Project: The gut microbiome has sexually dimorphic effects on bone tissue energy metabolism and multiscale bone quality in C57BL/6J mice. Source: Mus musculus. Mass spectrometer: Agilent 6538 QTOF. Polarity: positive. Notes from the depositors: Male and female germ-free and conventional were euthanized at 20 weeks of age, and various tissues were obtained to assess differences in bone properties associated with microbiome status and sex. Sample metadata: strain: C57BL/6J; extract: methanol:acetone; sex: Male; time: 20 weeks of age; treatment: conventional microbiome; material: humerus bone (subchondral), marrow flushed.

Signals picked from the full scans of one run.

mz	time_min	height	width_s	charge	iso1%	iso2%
103.952	0.18	8.9e4	40	-	-	-
105.951	0.18	3.9e4	40	1	4	-
100.109	0.18	3.1e4	40	-	-	-
226.948	0.18	3.1e4	5	-	-	-
102.169	0.18	1.0e4	40	-	-	-
162.123	0.21	9.6e3	40	-	-	-
124.082	0.23	5.6e4	39	-	-	-
103.127	0.23	2.1e4	40	-	-	-
158.959	0.25	2.1e4	39	-	-	-
294.932	0.28	1.3e4	39	1	10	-
108.077	0.28	9.8e3	41	-	-	-
150.123	0.30	1.8e4	40	-	-	-
122.095	0.32	1.5e5	30	-	-	-
136.110	0.37	3.7e4	31	-	-	-
123.088	0.43	8.8e4	41	-	-	-
162.992	0.55	9.7e3	39	-	-	-
659.281	0.87	1.2e4	7	1	39	-
576.326	0.87	9.8e3	5	1	57	-
609.355	0.91	2.6e4	4	-	-	-
581.354	1.00	3.4e6	5	1	32	6
537.333	1.00	2.1e6	5	1	29	6
648.459	1.00	1.6e6	7	1	38	-
560.407	1.00	1.3e6	5	1	34	7
493.306	1.00	1.1e6	7	1	27	-
576.401	1.00	8.2e5	5	1	34	-
372.238	1.00	7.8e5	5	1	28	-
460.262	1.00	7.4e5	14	1	27	-
605.438	1.00	6.7e5	5	1	22	-
516.380	1.00	5.6e5	5	1	37	-
532.379	1.00	3.9e5	5	1	36	-
639.395	1.00	3.7e5	5	1	35	-
358.222	1.00	2.5e5	5	-	-	-
595.374	1.00	2.5e5	4	-	-	-
449.279	1.00	2.1e5	8	1	27	-
130.155	1.00	2.0e5	5	-	-	-
662.473	1.00	1.6e5	4	-	-	-
472.353	1.00	1.6e5	11	-	-	-
618.446	1.00	1.3e5	4	-	-	-
551.346	1.00	1.3e5	4	-	-	-
488.352	1.00	1.3e5	10	-	-	-
324.241	1.00	1.2e5	5	-	-	-
531.264	1.00	7.7e4	4	-	-	-
625.385	1.02	4.0e6	5	1	33	7
620.428	1.02	1.3e6	5	1	35	8
245.133	1.02	1.1e6	7	1	11	-
851.389	1.02	6.8e5	8	1	53	15
415.208	1.02	5.9e5	7	1	27	-
119.082	1.02	1.7e5	8	-	-	-
641.358	1.02	1.3e5	7	-	-	-
634.445	1.02	1.1e5	5	-	-	-
124.082	1.02	9.7e4	11	-	-	-
676.493	1.02	9.5e4	5	-	-	-
632.467	1.02	5.9e4	10	-	-	-
405.255	1.02	4.7e4	5	-	-	-
669.410	1.05	2.9e6	8	1	35	8
437.183	1.05	1.4e6	12	1	25	4
664.453	1.05	1.1e6	7	1	37	9
289.155	1.05	5.2e5	10	-	-	-
683.421	1.05	3.4e5	7	1	38	-
488.290	1.05	2.4e5	8	1	30	-
678.466	1.05	1.4e5	7	-	-	-
136.110	1.05	5.2e4	11	-	-	-
685.386	1.07	1.6e5	8	1	37	-
720.515	1.07	1.1e5	5	-	-	-
122.095	1.09	1.6e5	18	-	-	-
453.164	1.09	4.4e4	8	-	-	-
727.449	1.12	2.1e5	11	1	39	-
312.230	1.12	1.1e5	14	-	-	-
722.495	1.12	1.0e5	11	1	40	-
713.437	1.14	1.3e6	12	1	39	9
708.476	1.14	6.8e5	12	1	39	9
102.127	1.14	2.6e5	26	-	-	-
729.410	1.14	1.4e5	10	1	39	-
764.539	1.14	4.7e4	10	-	-	-
553.308	1.16	2.4e4	5	-	-	-
574.424	1.18	4.8e4	10	-	-	-
628.336	1.21	1.8e5	31	1	35	-
604.429	1.23	1.4e6	8	1	44	10
794.551	1.25	1.2e5	15	1	46	-
618.446	1.25	1.1e5	11	1	41	-
590.420	1.25	2.9e4	7	-	-	-
578.406	1.25	2.5e4	5	-	-	-
780.536	1.30	8.8e5	11	1	43	11
648.459	1.32	2.8e6	8	1	35	8
662.473	1.32	2.4e5	10	1	40	-
356.256	1.32	7.4e4	16	-	-	-
838.573	1.34	6.6e4	15	1	61	-
622.431	1.34	4.5e4	10	-	-	-
642.362	1.34	3.4e4	5	-	-	-
628.493	1.34	2.6e4	7	-	-	-
692.488	1.39	2.0e6	12	1	39	10
706.497	1.39	2.1e5	11	1	44	-
678.466	1.39	8.6e4	11	1	43	-
321.123	1.39	5.6e4	20	-	-	-
720.515	1.39	3.0e4	5	-	-	-
669.410	1.41	1.2e6	10	1	36	8
664.453	1.41	8.2e5	10	1	37	8
824.562	1.41	3.5e5	14	1	44	13
685.386	1.41	1.3e5	10	1	40	-
683.421	1.41	1.2e5	12	1	40	-
817.457	1.43	4.6e4	35	1	44	-
333.182	1.43	4.4e4	15	-	-	-
214.136	1.48	4.9e5	54	-	-	-
289.036	1.48	3.9e4	27	-	-	-
319.132	1.48	1.9e4	18	-	-	-
727.449	1.50	1.8e5	11	1	39	-
750.525	1.50	1.5e5	18	1	43	-
722.495	1.50	9.8e4	11	1	39	-
743.425	1.50	1.9e4	5	-	-	-
713.437	1.52	1.4e6	11	1	39	9
736.510	1.52	1.1e6	19	1	40	10
708.476	1.52	7.1e5	11	1	40	10
729.410	1.52	1.3e5	12	1	40	17
319.169	1.55	2.4e4	8	-	-	-
854.570	1.55	1.8e4	34	-	-	-
840.558	1.61	7.6e4	38	-	-	-
861.487	1.61	2.2e4	35	-	-	-
787.450	1.61	1.5e4	8	-	-	-
215.139	1.64	5.4e4	54	-	-	-
771.478	1.66	1.8e5	14	1	42	-
773.431	1.66	8.3e4	33	1	46	18
766.521	1.66	6.9e4	18	1	46	-
173.076	1.66	2.3e4	22	-	-	-
757.458	1.68	1.3e6	12	1	42	11
752.509	1.68	4.1e5	18	1	42	12
825.451	1.71	1.9e4	8	-	-	-
112.072	1.71	1.0e4	19	-	-	-
217.103	1.77	5.2e5	26	1	10	-
245.133	1.77	1.1e4	26	-	-	-
435.215	1.80	9.4e3	5	-	-	-
509.252	1.80	9.2e3	11	-	-	-
810.551	1.82	4.0e4	34	1	47	-
796.533	1.84	2.1e5	35	1	47	13
815.500	1.84	1.6e5	15	1	45	-
838.583	1.84	4.2e4	22	-	-	-
869.475	1.84	1.3e4	11	-	-	-
192.237	1.84	9.9e3	10	-	-	-
801.487	1.86	9.9e5	14	1	44	11
884.586	1.86	2.8e4	25	-	-	-
363.155	1.91	1.9e4	29	-	-	-
753.492	1.91	1.3e4	5	-	-	-
123.054	1.93	9.6e4	12	-	-	-
197.001	1.96	7.2e4	18	-	-	-
284.203	1.96	6.4e4	15	-	-	-
239.142	1.96	6.2e4	15	-	-	-
912.611	1.96	4.9e4	23	1	53	-
203.011	1.96	3.0e4	30	-	-	-
407.182	1.96	2.6e4	22	-	-	-
135.001	1.96	1.7e4	50	-	-	-
332.325	1.98	2.5e4	40	-	-	-
337.123	1.98	1.7e4	15	-	-	-
882.602	2.00	4.0e4	12	1	49	-
152.102	2.00	1.4e4	45	-	-	-
926.628	2.00	1.3e4	25	-	-	-
553.275	2.00	1.2e4	12	-	-	-
360.357	2.00	1.0e4	8	-	-	-
868.586	2.02	1.6e5	14	1	50	15
859.529	2.02	1.4e5	12	1	49	15
841.556	2.02	3.8e4	37	1	34	-
368.417	2.02	2.8e4	40	-	-	-
479.317	2.02	1.9e4	34	-	-	-
441.257	2.02	1.5e4	5	-	-	-
845.516	2.05	6.9e5	12	1	48	13
340.349	2.05	5.9e4	45	-	-	-
218.982	2.05	4.0e4	22	-	-	-
270.975	2.05	1.1e4	7	-	-	-
862.488	2.05	1.0e4	5	-	-	-
261.296	2.05	9.6e3	10	-	-	-
434.250	2.07	6.9e4	10	2	48	-
286.971	2.07	1.2e4	14	-	-	-
261.128	2.09	1.8e6	18	1	10	2
124.086	2.09	5.4e5	14	-	-	-
153.039	2.09	1.7e4	14	-	-	-
341.357	2.09	1.6e4	41	-	-	-
797.515	2.09	1.5e4	7	-	-	-
304.292	2.09	1.3e4	37	-	-	-
354.958	2.11	1.4e4	12	-	-	-
956.641	2.11	1.4e4	12	-	-	-
362.924	2.11	1.2e4	10	-	-	-
328.230	2.14	3.6e4	15	-	-	-
430.908	2.14	1.7e4	12	-	-	-
324.241	2.16	1.7e5	27	1	24	-
226.948	2.16	7.7e4	42	-	-	-
158.959	2.16	2.3e4	44	-	-	-
283.172	2.16	1.7e4	14	-	-	-
463.274	2.18	5.0e4	14	2	51	-
312.322	2.18	3.0e4	34	-	-	-
307.156	2.18	2.5e4	15	-	-	-
200.231	2.18	1.4e4	31	-	-	-
372.238	2.20	4.3e5	38	1	27	4
358.222	2.20	2.7e5	35	1	27	4
903.555	2.20	1.1e5	12	1	48	18
284.290	2.20	3.0e4	37	-	-	-
214.248	2.20	2.4e4	40	-	-	-
884.587	2.20	2.1e4	10	1	72	-
242.277	2.20	8.9e3	10	-	-	-
889.538	2.23	4.7e5	12	1	47	14
456.264	2.23	1.8e5	14	2	48	-
344.209	2.23	8.8e4	31	1	28	-
296.205	2.23	3.2e4	37	-	-	-
258.275	2.23	2.6e4	29	-	-	-
451.212	2.23	2.0e4	16	-	-	-
330.192	2.23	1.4e4	30	-	-	-
104.990	2.23	1.4e4	12	-	-	-
130.155	2.25	7.3e4	42	-	-	-
230.245	2.25	6.7e4	31	1	16	-
905.510	2.25	2.5e4	8	1	44	-
203.046	2.25	1.5e4	14	-	-	-
305.148	2.27	1.2e6	10	-	-	-
306.158	2.27	1.4e5	16	-	-	-
134.113	2.27	9.8e4	101	-	-	-
841.536	2.27	1.3e4	7	-	-	-
321.123	2.30	1.2e4	7	-	-	-
124.082	2.32	4.4e5	5	-	-	-
991.606	2.32	1.6e4	25	1	51	-
284.179	2.32	1.1e4	19	-	-	-
507.292	2.34	3.8e4	14	-	-	-
104.229	2.34	1.1e4	10	-	-	-
315.156	2.34	1.1e4	14	-	-	-
977.592	2.36	4.5e4	23	1	57	-
349.176	2.39	7.1e5	15	-	-	-
485.282	2.39	6.8e4	26	2	47	-
947.577	2.39	4.6e4	26	1	55	-
351.180	2.39	2.0e4	15	-	-	-
495.231	2.39	1.5e4	18	-	-	-
327.197	2.39	1.5e4	12	-	-	-
104.246	2.39	1.0e4	15	-	-	-
933.562	2.41	1.5e5	25	1	49	15
120.097	2.41	7.5e4	82	-	-	-
475.799	2.41	2.2e4	26	-	-	-
963.552	2.41	1.6e4	7	-	-	-
447.894	2.41	1.0e4	23	-	-	-
478.275	2.43	2.0e5	26	2	52	-
102.088	2.43	1.6e5	99	1	7	-
350.184	2.43	9.9e4	12	-	-	-
949.537	2.43	6.7e4	8	1	46	23
486.264	2.43	3.9e4	8	2	49	-
214.197	2.43	1.4e4	29	-	-	-
365.153	2.48	1.2e5	12	1	16	9
243.936	2.48	3.8e4	27	-	-	-
454.276	2.48	1.3e4	11	-	-	-
123.088	2.52	5.4e5	68	-	-	-
107.965	2.52	5.2e4	25	-	-	-
138.122	2.52	2.8e4	105	-	-	-
148.110	2.52	2.1e4	91	-	-	-
123.939	2.52	1.1e4	19	-	-	-
507.300	2.57	5.9e4	15	2	56	-
212.140	2.57	1.2e4	93	-	-	-
259.909	2.57	1.1e4	7	-	-	-
507.292	2.59	5.6e4	8	-	-	-
515.282	2.59	2.8e4	11	2	58	-
529.814	2.59	1.8e4	20	-	-	-
416.278	2.59	1.8e4	11	-	-	-
540.345	2.59	1.6e4	22	2	77	-
1007.580	2.59	9.4e3	11	-	-	-
500.290	2.61	1.5e5	23	2	57	-
508.272	2.61	9.0e4	12	1	30	-
522.300	2.61	6.7e4	23	2	59	-
518.334	2.61	1.3e4	23	-	-	-
156.135	2.64	8.0e4	63	-	-	-
993.567	2.64	3.3e4	11	1	59	-
497.812	2.64	2.8e4	14	2	69	-
516.261	2.64	1.6e4	7	-	-	-
242.922	2.64	1.5e4	12	-	-	-
172.130	2.64	1.2e4	19	-	-	-
371.219	2.64	1.1e4	11	-	-	-
104.104	2.66	3.4e6	78	1	5	-
192.155	2.66	9.8e5	56	1	10	-
174.143	2.66	4.8e5	61	-	-	-
175.150	2.66	4.9e4	64	-	-	-
116.102	2.66	4.9e4	69	-	-	-
162.145	2.66	1.7e4	35	-	-	-
160.127	2.66	1.5e4	105	-	-	-
226.152	2.66	9.4e3	37	-	-	-
206.170	2.68	5.3e4	14	-	-	-
250.196	2.68	4.8e4	14	-	-	-
388.249	2.68	2.1e4	14	-	-	-
393.206	2.70	5.1e5	14	1	18	3
409.178	2.70	2.6e5	14	1	16	11
202.987	2.70	3.3e4	23	-	-	-
316.980	2.70	1.3e4	7	-	-	-
192.121	2.70	1.2e4	37	-	-	-
181.007	2.73	8.5e4	20	-	-	-
576.376	2.73	1.4e4	20	-	-	-
554.364	2.75	1.7e4	25	-	-	-
529.310	2.77	3.2e4	23	-	-	-
537.293	2.80	4.4e4	11	2	55	-
196.982	2.80	3.4e4	18	-	-	-
562.351	2.80	2.0e4	8	-	-	-
307.041	2.80	1.6e4	14	-	-	-
212.951	2.80	1.4e4	15	-	-	-
526.833	2.80	1.1e4	15	-	-	-
137.041	2.82	2.7e5	19	1	7	-
329.018	2.82	2.4e4	15	-	-	-
140.103	2.82	2.1e4	14	-	-	-
519.823	2.82	2.0e4	20	2	61	-
527.815	2.82	1.7e4	8	-	-	-
110.031	2.82	1.6e4	19	-	-	-
262.196	2.82	1.5e4	94	-	-	-
194.161	2.82	1.0e4	29	-	-	-
530.287	2.84	8.0e4	19	2	66	-
108.077	2.84	5.1e4	97	-	-	-
538.277	2.84	5.1e4	10	2	55	-
291.062	2.84	4.9e4	18	-	-	-
159.025	2.84	4.1e4	19	-	-	-
313.048	2.84	3.7e4	20	-	-	-
432.274	2.84	3.5e4	12	-	-	-
218.962	2.84	2.0e4	22	-	-	-
1037.586	2.84	1.8e4	10	1	55	-
119.032	2.84	1.7e4	18	-	-	-
548.337	2.84	1.4e4	11	2	98	-
949.537	2.86	1.1e4	7	-	-	-
437.227	2.91	3.5e5	14	1	20	4
152.115	2.91	1.3e4	99	-	-	-
506.290	2.91	1.2e4	18	-	-	-
460.307	2.91	9.7e3	7	-	-	-
453.201	2.93	5.2e5	14	1	19	10
319.132	2.93	2.4e4	15	-	-	-
221.035	2.95	1.7e4	42	-	-	-
454.164	2.95	1.0e4	19	-	-	-
205.063	2.98	3.0e5	35	1	7	-
291.133	2.98	1.7e4	18	-	-	-
112.046	2.98	9.2e3	37	-	-	-
266.068	2.98	9.1e3	29	-	-	-
138.097	3.00	9.6e4	104	-	-	-
567.294	3.00	2.2e4	12	2	57	-
124.082	3.02	7.9e5	10	1	8	-
118.120	3.02	4.3e4	108	-	-	-
559.312	3.02	2.8e4	19	2	56	-
584.369	3.02	2.4e4	14	2	67	-
592.357	3.02	2.3e4	22	-	-	-
551.322	3.02	1.3e4	22	-	-	-
227.048	3.04	9.6e4	44	-	-	-
508.272	3.04	2.4e4	15	2	50	-
570.346	3.04	2.1e4	25	2	70	-
561.288	3.04	1.3e4	15	-	-	-
371.159	3.04	1.3e4	20	-	-	-
578.331	3.04	1.3e4	18	-	-	-
578.841	3.04	1.1e4	8	-	-	-
516.261	3.04	1.0e4	7	-	-	-
553.234	3.04	9.9e3	7	-	-	-
993.565	3.04	9.5e3	11	-	-	-
552.302	3.07	5.6e4	19	2	54	-
363.155	3.07	5.1e4	18	1	16	-
560.292	3.07	3.7e4	19	2	59	-
544.313	3.07	3.0e4	20	2	51	-
476.299	3.07	2.1e4	12	-	-	-
244.072	3.07	1.6e4	18	-	-	-
357.143	3.07	1.2e4	12	-	-	-
481.253	3.09	2.7e5	12	1	22	5
166.128	3.09	1.1e4	64	-	-	-
504.328	3.09	9.0e3	8	-	-	-
528.302	3.11	1.5e4	16	-	-	-
520.315	3.11	9.4e3	15	-	-	-
497.230	3.14	4.3e5	12	1	22	11
379.127	3.14	2.6e4	18	-	-	-
162.145	3.18	9.8e3	23	-	-	-
606.380	3.20	3.0e4	22	2	66	-
614.362	3.20	2.7e4	16	2	74	-
598.391	3.20	1.6e4	19	2	56	-
344.209	3.20	1.5e4	30	-	-	-
581.321	3.23	1.8e4	19	2	61	-
522.801	3.23	1.4e4	15	-	-	-
573.332	3.23	9.1e3	10	-	-	-
589.305	3.25	1.6e4	19	2	65	-
582.302	3.27	2.8e4	18	2	68	-
600.349	3.27	1.9e4	19	2	76	-
134.093	3.27	1.6e4	106	-	-	-
584.377	3.27	1.1e4	15	-	-	-
593.365	3.27	1.0e4	15	-	-	-
574.315	3.29	3.2e4	18	1	33	-
295.033	3.32	1.5e4	45	-	-	-
542.327	3.32	1.1e4	16	-	-	-
615.371	3.32	1.0e4	11	-	-	-
423.154	3.34	3.4e4	18	-	-	-
550.318	3.34	1.4e4	15	2	58	-
363.016	3.34	1.2e4	41	-	-	-
139.910	3.34	1.0e4	30	-	-	-
520.323	3.34	9.9e3	10	-	-	-
541.259	3.36	3.3e5	10	-	-	-
525.277	3.36	1.7e5	12	1	29	6
407.182	3.36	3.7e4	22	-	-	-
558.301	3.36	1.2e4	15	-	-	-
559.304	3.36	9.5e3	18	-	-	-
542.254	3.39	8.3e4	12	1	49	12
122.923	3.39	2.2e4	27	-	-	-
243.019	3.41	2.7e4	45	-	-	-
124.148	3.41	1.1e4	16	-	-	-
552.302	3.43	3.9e4	18	-	-	-
628.389	3.43	3.5e4	19	2	66	-
636.374	3.43	3.4e4	16	1	45	-
560.292	3.43	2.7e4	18	2	63	-
620.402	3.43	1.3e4	19	2	67	-
544.816	3.43	1.3e4	16	-	-	-
561.288	3.43	9.8e3	8	-	-	-
603.335	3.45	1.3e4	16	2	58	-
611.323	3.45	1.2e4	16	2	61	-
614.371	3.48	2.7e4	19	2	75	-
658.389	3.50	2.8e4	16	1	45	-
622.362	3.50	2.6e4	18	2	65	-
